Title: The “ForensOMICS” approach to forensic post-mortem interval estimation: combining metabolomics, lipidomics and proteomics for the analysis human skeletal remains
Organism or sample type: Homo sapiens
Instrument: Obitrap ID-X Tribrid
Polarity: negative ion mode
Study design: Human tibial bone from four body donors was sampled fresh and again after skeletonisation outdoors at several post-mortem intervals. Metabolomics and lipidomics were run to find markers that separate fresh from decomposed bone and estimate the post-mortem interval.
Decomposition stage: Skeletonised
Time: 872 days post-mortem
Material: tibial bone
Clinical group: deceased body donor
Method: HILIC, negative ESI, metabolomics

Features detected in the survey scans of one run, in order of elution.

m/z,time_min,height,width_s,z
550.410,1.92,1.1e5,10,-
1019.670,1.92,9.5e4,6,-
426.264,1.92,9.3e4,13,-
396.199,1.92,1.5e5,4,-
484.363,1.92,1.4e5,13,-
371.064,1.92,1.3e5,5,-
762.554,1.92,7.8e4,4,-
379.223,1.92,6.4e4,5,-
967.678,1.93,2.7e5,11,1
639.426,1.93,2.1e5,3,1
480.277,1.93,2.0e5,10,-
619.399,1.93,1.7e5,4,-
681.464,1.93,1.7e5,17,-
373.202,1.93,1.6e5,11,-
394.303,1.93,1.5e5,9,-
983.673,1.93,1.3e5,10,-
440.336,1.93,1.3e5,14,-
356.206,1.93,1.2e5,5,-
389.230,1.93,9.7e4,13,-
368.258,1.94,2.9e5,4,-
395.151,1.94,2.6e5,11,1
423.309,1.94,2.5e5,13,-
637.443,1.94,1.9e5,10,-
935.686,1.94,1.8e5,5,1
950.672,1.94,1.6e5,8,-
393.136,1.94,1.4e5,8,-
382.303,1.94,1.4e5,7,-
577.447,1.94,1.2e5,4,-
463.305,1.94,1.1e5,15,-
457.352,1.94,9.8e4,5,-
579.461,1.94,9.5e4,6,-
536.394,1.94,8.3e4,7,-
415.280,1.94,7.5e4,6,-
463.323,1.94,5.7e4,4,-
569.476,1.95,2.9e5,6,1
951.682,1.95,2.7e5,8,1
478.261,1.95,8.1e4,4,-
552.425,1.95,7.5e4,3,-
556.399,1.95,7.4e4,4,-
425.185,1.95,6.8e4,6,-
398.214,1.96,2.9e5,5,-
654.444,1.96,2.1e5,14,-
383.230,1.96,1.7e5,9,-
353.268,1.96,1.7e5,13,-
355.201,1.96,1.2e5,6,-
917.668,1.96,1.1e5,14,-
704.547,1.96,1.1e5,5,-
707.544,1.96,1.1e5,7,-
708.544,1.96,9.3e4,9,-
634.501,1.96,5.9e4,4,-
675.481,1.97,3.4e5,7,-
685.461,1.97,3.1e5,6,-
381.202,1.97,2.8e5,13,-
424.284,1.97,1.6e5,6,-
356.287,1.97,1.5e5,14,-
632.488,1.97,1.4e5,5,-
650.498,1.97,1.4e5,7,-
411.329,1.97,1.4e5,7,-
554.411,1.97,1.3e5,29,-
657.494,1.97,1.2e5,3,1
959.677,1.97,1.1e5,9,-
519.367,1.97,1.1e5,7,-
376.284,1.97,1.0e5,7,-
433.306,1.97,1.0e5,5,-
478.352,1.97,6.9e4,6,-
969.693,1.98,2.5e5,6,1
953.697,1.98,2.3e5,7,1
376.232,1.98,2.2e5,6,-
759.597,1.98,1.6e5,10,-
583.492,1.98,1.4e5,8,-
356.242,1.98,1.2e5,6,-
635.431,1.98,1.2e5,5,-
398.289,1.98,1.1e5,8,-
699.479,1.98,9.8e4,7,-
634.428,1.98,9.3e4,8,-
407.290,1.98,8.1e4,4,-
374.235,1.98,6.8e4,3,-
761.554,1.98,6.8e4,8,-
985.688,1.99,2.3e5,4,1
472.308,1.99,1.8e5,8,-
427.199,1.99,9.9e4,10,-
404.278,1.99,8.9e4,10,-
581.478,1.99,8.2e4,7,-
498.288,2.00,3.0e5,8,1
630.519,2.00,2.0e5,8,-
444.277,2.00,1.9e5,6,-
394.273,2.00,1.9e5,5,-
352.214,2.00,1.3e5,7,-
398.268,2.00,1.3e5,8,-
407.186,2.00,1.2e5,6,-
719.447,2.00,1.0e5,7,-
1025.719,2.00,1.0e5,5,-
350.268,2.00,8.8e4,4,-
395.362,2.00,8.3e4,6,-
971.709,2.01,3.1e5,5,1
371.195,2.01,2.9e5,8,-
677.497,2.01,2.8e5,8,1
666.530,2.01,2.2e5,5,1
511.362,2.01,2.2e5,7,-
413.162,2.01,2.1e5,8,-
